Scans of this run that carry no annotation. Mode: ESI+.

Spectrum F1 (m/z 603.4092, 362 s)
603.4064 100
229.1938 21
529.3036 19
289.2169 18
341.3094 18
469.2791 16
343.3109 14
565.3190 12
81.0603 11
187.1425 11

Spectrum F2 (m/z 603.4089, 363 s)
603.4059 100
341.3141 28
469.2793 17
161.1330 15
133.0862 15
349.2384 14
342.3105 13
173.1336 12
145.0984 11
554.3734 10

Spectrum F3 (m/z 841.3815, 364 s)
841.3890 100
839.4194 24
782.3711 18
167.0874 18
279.2109 15
781.3616 14
541.2727 12
721.3687 11
85.0691 10
838.4327 9

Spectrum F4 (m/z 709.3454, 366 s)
709.3402 100
707.3975 24
590.0798 19
707.7797 18
177.1078 17
677.2544 16
199.1544 16
651.3384 16
351.2001 15
199.1227 15

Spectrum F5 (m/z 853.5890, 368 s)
853.5886 100
89.0596 8
849.6345 6
851.5031 5
175.1326 4
197.1233 4
615.3497 4
169.1060 3
796.4003 3
758.9427 3

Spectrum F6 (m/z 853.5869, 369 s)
853.5859 100
850.6495 4
133.0849 4
849.6472 4
117.0925 3
177.1149 3
210.1303 3
213.1024 3
184.0719 2
169.1099 2

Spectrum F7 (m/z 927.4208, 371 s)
927.4213 100
925.5621 19
867.3925 18
365.2495 10
925.4406 9
147.1137 8
865.4270 6
133.0834 6
447.2475 6
425.2596 6

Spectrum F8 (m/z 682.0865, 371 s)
133.0850 100
89.0581 83
682.0866 71
177.1123 61
680.4391 60
144.0771 49
680.0897 43
166.0888 32
333.2140 24
291.2296 24

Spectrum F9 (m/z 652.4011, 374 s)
652.4003 100
133.0850 91
177.1114 64
89.0581 61
650.7479 48
451.2287 34
247.2031 33
85.0997 29
188.1022 25
291.2323 24

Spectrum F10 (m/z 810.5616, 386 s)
810.5600 100
807.4385 35
133.0851 34
247.2022 24
89.0579 21
291.2302 18
808.4442 16
177.1104 14
807.5123 13
131.0683 10

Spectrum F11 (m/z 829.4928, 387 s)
829.4904 100
771.4844 9
825.5300 7
826.5430 5
133.0880 5
566.5528 4
826.4605 4
772.4893 4
826.4127 3
292.2391 2

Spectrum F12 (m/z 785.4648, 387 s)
785.4682 100
727.4584 17
783.3790 16
723.3649 8
781.5088 6
281.2271 6
699.3524 5
89.0587 4
663.3332 4
728.4718 4

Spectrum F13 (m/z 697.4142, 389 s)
697.4133 100
553.5411 27
552.5369 19
554.5394 7
326.3054 4
639.4056 4
89.0578 4
694.5496 4
695.5591 3
694.4579 3

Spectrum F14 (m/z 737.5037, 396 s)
737.5043 100
557.3022 3
735.4495 3
617.3207 3
734.4420 2
733.5632 2
133.0838 2
89.0585 2
617.3566 2
734.5446 2

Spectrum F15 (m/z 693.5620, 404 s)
552.5367 100
553.5415 51
693.5598 34
554.5428 10
326.3077 10
308.2913 7
534.5240 7
266.2803 7
133.0832 6
221.1374 4

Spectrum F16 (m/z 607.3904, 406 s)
607.3845 100
605.4179 21
177.1122 21
596.3911 21
133.0860 19
604.3600 17
183.2136 17
604.9120 16
89.0598 15
289.1624 14

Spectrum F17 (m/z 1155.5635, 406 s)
1155.5562 100
1153.5640 36
976.4998 18
1095.4972 16
855.4395 15
1151.5840 14
1093.5636 13
1151.5396 13
1035.4879 11
915.4569 10

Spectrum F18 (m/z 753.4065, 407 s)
753.4014 100
751.4205 57
751.4915 24
633.3611 24
693.3651 22
511.3426 19
573.3477 17
157.1259 17
691.3961 15
739.6982 14

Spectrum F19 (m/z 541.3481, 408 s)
541.3482 100
89.0580 23
155.0984 14
530.3631 14
539.3658 13
133.0871 12
538.8784 9
177.1078 8
188.0997 8
232.1296 8

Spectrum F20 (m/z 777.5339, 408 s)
777.5296 100
133.0873 12
775.9962 8
773.5811 7
775.5371 6
349.2628 5
87.0419 5
249.1349 5
554.3223 4
735.5263 4

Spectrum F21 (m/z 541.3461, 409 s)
541.3441 100
133.0871 16
89.0585 16
530.3482 12
539.3619 10
439.7523 9
177.1143 8
254.1406 8
210.1139 8
530.8583 6

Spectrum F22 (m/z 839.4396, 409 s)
839.4432 100
837.4634 29
779.4166 19
717.4218 14
89.0571 11
777.4534 9
719.4072 9
479.3098 8
148.1174 7
133.0970 7

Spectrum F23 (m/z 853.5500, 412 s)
853.5496 100
851.4432 19
849.5950 10
795.5416 6
850.6032 5
796.5404 4
851.5691 3
850.5090 2
849.4990 2
851.5267 2

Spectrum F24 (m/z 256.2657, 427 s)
256.2630 100
191.1853 5
225.1981 3
188.0952 3
128.0714 3
130.1189 2
195.1361 2
199.1284 2
227.8691 2

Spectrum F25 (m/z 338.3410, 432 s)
338.3441 100
156.1382 19
83.0853 15
168.1457 15
321.3067 15
142.1213 11
179.1721 11
290.2220 11
97.0996 10
294.2418 10

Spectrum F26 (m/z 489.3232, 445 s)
489.3246 100
89.0594 12
478.8376 12
188.1010 9
133.0840 8
373.2140 8
487.3471 8
221.1393 7
478.3297 7
232.1276 7

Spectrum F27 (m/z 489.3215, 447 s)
489.3262 100
487.3244 9
133.0840 8
89.0595 7
165.0917 5
188.1024 5
373.7135 4
211.2449 4
481.2598 4
177.1092 4

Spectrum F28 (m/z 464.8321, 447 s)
133.0840 100
89.0592 87
188.0724 76
97.1034 69
351.1974 55
98.9836 52
177.1106 45
117.0931 44
254.1418 40
351.6980 36

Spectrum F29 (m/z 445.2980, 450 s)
445.3009 100
442.3235 10
443.2961 10
385.3665 9
89.0572 9
165.0956 8
152.1508 7
84.0763 7
286.7970 7
370.0725 7

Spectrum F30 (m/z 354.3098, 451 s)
331.3044 100
332.3017 41
313.2953 26
109.1009 15
99.0618 14
125.1335 14
131.0885 14
247.1086 13
267.7066 12
167.1244 10

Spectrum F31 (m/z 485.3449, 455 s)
485.3451 100
427.3452 4
428.3418 3
483.4554 2
150.9657 1
467.5062 1
145.0713 1
175.1373 1
336.2241 1
242.8613 1

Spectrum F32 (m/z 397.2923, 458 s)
397.2932 100
395.3528 5
137.0953 4
125.1006 4
134.1153 4
264.2618 3
195.9719 3
245.1531 3
189.1295 3
184.8850 3

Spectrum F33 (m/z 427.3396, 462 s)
427.3405 100
166.0852 24
120.0798 19
425.2122 3
149.1360 2
425.3296 2
99.0796 2
149.0581 1
121.0864 1
165.0885 1

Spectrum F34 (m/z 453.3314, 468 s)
453.3354 100
187.0390 81
98.9834 20
166.0903 11
183.1713 8
97.1016 8
111.1181 8
178.9656 7
397.1693 7
413.2738 6

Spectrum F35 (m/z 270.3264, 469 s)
170.9314 100
223.0591 82
85.1018 75
195.0632 75
205.0923 75
129.1077 70
148.0853 62
85.0814 57
167.1416 52

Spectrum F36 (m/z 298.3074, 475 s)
256.2647 100
298.3103 90
257.2668 13
279.2297 8
165.9530 7
238.2494 7
256.2253 7
296.2954 5
258.2671 4

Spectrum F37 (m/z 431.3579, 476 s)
167.0692 100
221.1195 30
151.0760 26
165.0936 24
98.9812 18
166.0939 17
161.1044 16
165.0559 12
139.0386 11
238.2340 11

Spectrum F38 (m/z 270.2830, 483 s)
270.2794 100
85.0999 8
180.1439 8

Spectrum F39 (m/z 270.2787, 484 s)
270.2814 100
170.1496 8
95.0855 6
143.1095 6
85.0997 4
150.1014 3
254.2543 3

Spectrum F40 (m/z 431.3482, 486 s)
431.3514 100
167.0688 53
98.9837 32
193.0866 13
207.1060 12
429.2835 11
179.1080 10
413.3558 10
166.0474 10
203.1031 8

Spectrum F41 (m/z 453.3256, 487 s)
187.0349 100
188.0378 42
98.9830 22
113.0653 17
283.1569 12
205.0473 11
263.2723 10
248.1781 9
256.1142 9
347.2921 9

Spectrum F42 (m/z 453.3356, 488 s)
453.3344 100
187.0350 45
89.0580 9
138.9159 9
138.0519 9
165.1649 7
289.2477 7
383.3457 7
167.0325 6
257.0933 6

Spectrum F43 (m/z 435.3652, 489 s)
98.9831 100
267.1701 14
116.9933 11
432.3575 6
433.3085 3
247.0147 3

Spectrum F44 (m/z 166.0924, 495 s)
124.0864 100
166.0964 69
125.0863 13
120.0813 11
148.0901 8
81.0444 7
124.0528 6
164.1228 4

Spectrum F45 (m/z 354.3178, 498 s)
331.3051 100
354.3196 55
332.2966 27
313.2929 18
77.0047 14
117.0767 14
314.3103 11
143.1096 10
312.3285 10
336.3327 10

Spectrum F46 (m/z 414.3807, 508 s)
149.0969 100
414.3869 35
119.0881 18
189.1292 11
270.0413 11
189.0696 8
169.0769 8
369.1684 7
165.1654 6
176.0266 6

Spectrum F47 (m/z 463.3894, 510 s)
98.9852 100
445.3850 19
242.2448 10
201.1709 8
214.2134 8
99.0407 6
166.1574 6
215.1011 6
141.0806 6
116.9893 6

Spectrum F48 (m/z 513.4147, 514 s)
513.4124 100
142.0287 6
199.0987 5
329.1904 5
178.9548 5
195.1306 4
167.0668 4
380.2888 4
424.8649 4
467.3592 4

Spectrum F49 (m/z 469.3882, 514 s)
466.5000 100
469.3893 82
467.5038 54
467.3093 10
242.2502 9
467.3911 8
223.1662 8
432.3458 6
394.3735 6
368.3802 6

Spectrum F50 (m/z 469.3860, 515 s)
469.3880 100
466.4973 74
467.5022 31
467.3811 7
467.2641 6
466.1901 5
215.2310 4
406.9884 4
431.8119 4
443.4180 4

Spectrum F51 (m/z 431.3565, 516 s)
431.3504 100
167.0714 58
98.9840 32
165.0560 23
429.3733 16
165.0879 16
151.0750 15
207.1027 9
181.0796 7
135.0803 7

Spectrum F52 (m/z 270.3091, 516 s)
113.1372 100
195.1277 77
124.0856 53
229.1263 49
166.1004 47
184.1268 47
227.2581 47
233.2365 40

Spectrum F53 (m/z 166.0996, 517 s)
124.0866 100
84.0360 14
120.0771 12
103.0512 11
96.0770 11
123.0850 9

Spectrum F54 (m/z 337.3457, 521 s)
337.3480 100
109.0996 14
309.3723 12
321.3218 12
81.0668 9
151.0989 9
97.0969 7
241.1484 7
151.1490 7
239.1314 7

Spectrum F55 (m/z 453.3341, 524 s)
453.3373 100
187.0360 46
98.9825 14
451.2257 7
84.9189 5
163.1434 5
236.0875 5
283.1591 4
159.0782 4
196.1729 4

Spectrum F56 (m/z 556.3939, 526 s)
117.0901 100
124.0843 58
215.1455 29
186.1245 28
165.0867 23
87.0397 22
554.4735 22
431.3575 22
554.4304 21
234.1747 19

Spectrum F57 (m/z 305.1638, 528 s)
87.0424 100
203.1324 90
303.1043 86
276.0881 76
91.0530 72
121.0639 69
157.0694 66
165.0496 66
303.1769 66

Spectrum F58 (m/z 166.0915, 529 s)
124.0863 100
120.0780 17
133.1091 9
149.0571 7
149.0967 7
125.0895 6
148.0862 6
125.1292 4

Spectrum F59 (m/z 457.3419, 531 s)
457.3362 100
455.3268 25
190.8976 13
454.3857 13
277.1274 12
165.0965 10
341.7792 8
147.0577 7
455.4007 7
240.0702 7

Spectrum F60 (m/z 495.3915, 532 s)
98.9837 100
435.3636 25
267.1720 16
453.3328 12
457.3434 10
116.9936 9
436.3661 9
187.0328 8
268.1762 7
493.5397 4

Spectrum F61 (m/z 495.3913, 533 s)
98.9832 100
435.3569 20
453.3329 12
267.1692 12
457.3350 9
187.0355 7
267.0980 6
454.3364 5
267.1312 3
436.3599 3

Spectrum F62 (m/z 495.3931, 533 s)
98.9829 100
435.3594 17
436.3616 16
267.1711 16
457.3362 11
453.3390 7
268.1725 6
437.3789 4
116.9929 4
458.3486 3

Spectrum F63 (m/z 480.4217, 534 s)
98.9837 100
87.0449 12
311.1246 11
177.0996 9
432.3524 9
98.9425 9
269.1501 8
478.2968 8
478.4756 7
233.1721 7

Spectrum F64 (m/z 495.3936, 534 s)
98.9834 100
267.1732 24
435.3600 14
436.3692 8
453.3368 7
268.1719 6
457.3411 5
80.9738 4
454.3471 3
492.5561 3

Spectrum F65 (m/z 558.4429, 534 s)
124.0865 100
165.0870 23
175.1313 16
117.0888 14
123.0899 13
166.1252 10
215.1568 9
219.1269 9
125.0952 8
99.0788 8

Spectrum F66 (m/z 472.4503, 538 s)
472.4502 100
98.9829 93
431.3479 34
435.3677 16
163.1436 16
167.0706 13
151.0139 11
166.1678 11
165.0749 9
179.1115 9

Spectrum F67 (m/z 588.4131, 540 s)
117.0887 100
586.0382 80
186.1268 54
81.0265 50
175.1313 49
189.1682 41
76.0783 39
233.1771 39
173.0742 37
87.0412 36

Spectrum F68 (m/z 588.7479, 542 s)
244.1632 100
186.1240 70
306.2042 68
585.4623 63
291.2131 59
310.3096 59
256.1635 53
82.9455 52
124.0840 52
284.1049 49

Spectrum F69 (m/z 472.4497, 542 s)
472.4535 100
98.9836 38
431.3606 14
167.0700 6
163.1454 5
85.1055 5
458.4129 4
93.0679 4
399.3965 4
433.3554 4

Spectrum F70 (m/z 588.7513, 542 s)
117.0968 100
254.0466 84
184.1010 74
585.8461 66
247.8396 61
228.8202 60
244.1669 60
310.3017 58
370.8156 58
114.0953 56

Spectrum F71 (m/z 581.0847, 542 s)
564.5720 100
298.3120 56
284.2956 41
565.5655 38
280.2961 34
579.2493 32
117.0897 29
281.3046 16
316.3190 14
299.3084 13

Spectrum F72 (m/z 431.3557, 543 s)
98.9828 100
431.3527 80
167.0709 33
151.0743 10
165.0921 10
165.0528 10
207.1023 9
137.0589 7
429.2803 7
189.0883 7

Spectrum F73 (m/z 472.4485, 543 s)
472.4500 100
98.9832 53
435.3525 10
151.0776 9
267.1743 6
431.3499 6
135.1164 6
385.3205 5
81.0679 5
95.0779 4

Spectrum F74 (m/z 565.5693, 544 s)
310.3112 100
282.2780 76
565.5721 58
299.3129 24
296.2929 23
175.1317 18
283.2844 18
233.1729 17
108.0864 15
309.3271 14

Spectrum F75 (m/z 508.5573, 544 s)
98.9828 100
256.2576 59
340.3571 59
81.0330 54
420.9259 52
267.1720 44
487.5197 44
338.9382 43
133.0870 39
244.1171 39

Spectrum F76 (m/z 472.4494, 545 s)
472.4497 100
98.9823 19
165.0916 9
95.0833 6
435.3621 6
175.1315 5
121.1038 5
203.1804 5
167.0679 4
141.9795 4

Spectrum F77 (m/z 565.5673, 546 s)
565.5682 100
310.3114 92
282.2795 89
296.2946 26
283.2838 23
281.2898 20
327.3375 18
299.3055 12
311.3151 11
165.0905 9

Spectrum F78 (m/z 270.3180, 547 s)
270.3162 100
85.0958 5
99.1152 4
255.1199 3
125.1343 3
225.0962 2

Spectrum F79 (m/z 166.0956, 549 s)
124.0869 100
166.0960 92
84.0457 11
125.0886 9
136.0974 7
141.0282 6
150.0679 6
109.0985 6
123.0872 5
130.9875 5

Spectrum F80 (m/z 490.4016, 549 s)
490.4027 100
225.1142 31
487.3599 20
165.0886 18
151.0740 17
453.3308 11
224.1089 9
187.0387 8
150.0664 8
488.3742 7

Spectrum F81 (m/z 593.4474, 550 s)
117.0904 100
186.1220 80
175.1321 50
590.4059 37
310.3036 35
291.2128 23
389.2426 20
591.4072 19
327.3353 18
215.1400 18

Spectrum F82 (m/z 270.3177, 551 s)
270.3176 100
222.0854 4
137.1672 4
143.0882 3
230.1036 2
244.9991 2
230.1427 2

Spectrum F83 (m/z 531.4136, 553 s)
101.0691 100
431.3609 12
432.3630 9
167.0696 7
102.1280 7
362.3891 6
102.0676 6
443.3949 6
147.1152 6
193.0952 5

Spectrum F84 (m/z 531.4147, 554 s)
101.0698 100
102.0715 13
431.3527 6
198.9102 6
143.0891 5
102.1242 4
100.1143 3
100.0845 3
193.0850 3

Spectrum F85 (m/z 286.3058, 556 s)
286.3096 100
284.3323 18
166.0982 8
229.1153 6
243.1363 6
261.8915 6
107.9626 5
170.1529 5
137.0674 5
118.0762 4

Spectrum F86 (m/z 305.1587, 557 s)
305.1567 100
303.1326 11
216.0674 10
212.2558 8
303.1030 7
285.1150 6
171.0238 4

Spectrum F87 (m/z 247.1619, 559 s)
124.0865 100
148.0875 11
100.0754 8
210.0007 6
163.1012 5
80.9475 4
181.1189 4
189.1131 3

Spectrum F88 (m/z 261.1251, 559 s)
211.8437 100
259.1176 59
203.0839 55
126.0294 39

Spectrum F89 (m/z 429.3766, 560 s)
427.3057 100
429.3708 94
165.0900 77
219.1357 29
137.0601 26
175.1101 25
191.1063 22
166.0915 21
179.0656 18
167.0700 17

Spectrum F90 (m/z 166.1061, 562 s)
124.0853 100
125.0789 11
148.0864 10
84.0468 7
94.0678 5
83.0606 3
124.0578 3
85.0313 3

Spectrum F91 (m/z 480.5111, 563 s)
480.5175 100
98.9820 19
311.1297 15
116.9929 11
478.5435 9
85.1025 8
465.3580 8
147.0156 7
138.1325 7
255.2928 7

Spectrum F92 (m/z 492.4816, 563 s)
98.9844 100
267.1743 42
453.3318 40
187.0374 22
435.3581 20
489.3489 18
490.5163 14
265.2738 10
302.8231 10
152.0042 10

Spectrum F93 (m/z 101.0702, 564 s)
101.0694 100
80.2722 6

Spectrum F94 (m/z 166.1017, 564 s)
124.0869 100
125.0696 16
84.0431 10
149.0782 6
123.0902 4
80.9453 3

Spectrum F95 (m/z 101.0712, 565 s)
101.0701 100
100.0749 18

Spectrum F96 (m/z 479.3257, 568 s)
98.9827 100
479.3191 92
267.1736 19
100.9828 10
436.3585 10
151.0732 10
435.3555 10
477.4471 9
431.3600 8
158.9629 7

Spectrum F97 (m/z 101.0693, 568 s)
101.0705 100
100.0746 16

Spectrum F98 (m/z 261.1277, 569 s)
189.0862 100
202.1808 81
215.1505 78
227.1003 59
219.1307 57
203.0423 54
245.1584 51
259.1229 46
175.0602 43

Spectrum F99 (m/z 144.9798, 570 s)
121.9639 100
144.9822 54
131.9636 35
99.1001 4
123.9717 4
85.0394 4

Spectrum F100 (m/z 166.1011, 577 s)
124.0863 100
166.0976 84
125.0853 7
148.0852 6
150.0733 4
83.0619 3
83.0203 3

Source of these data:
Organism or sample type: Homo sapiens
MS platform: maXis
Study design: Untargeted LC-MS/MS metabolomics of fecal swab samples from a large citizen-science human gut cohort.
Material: feces
Extract: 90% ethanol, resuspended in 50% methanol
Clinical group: unhealthy (not otherwise specified)
Study: AmericanGut3K dataset
Tags: Fecal
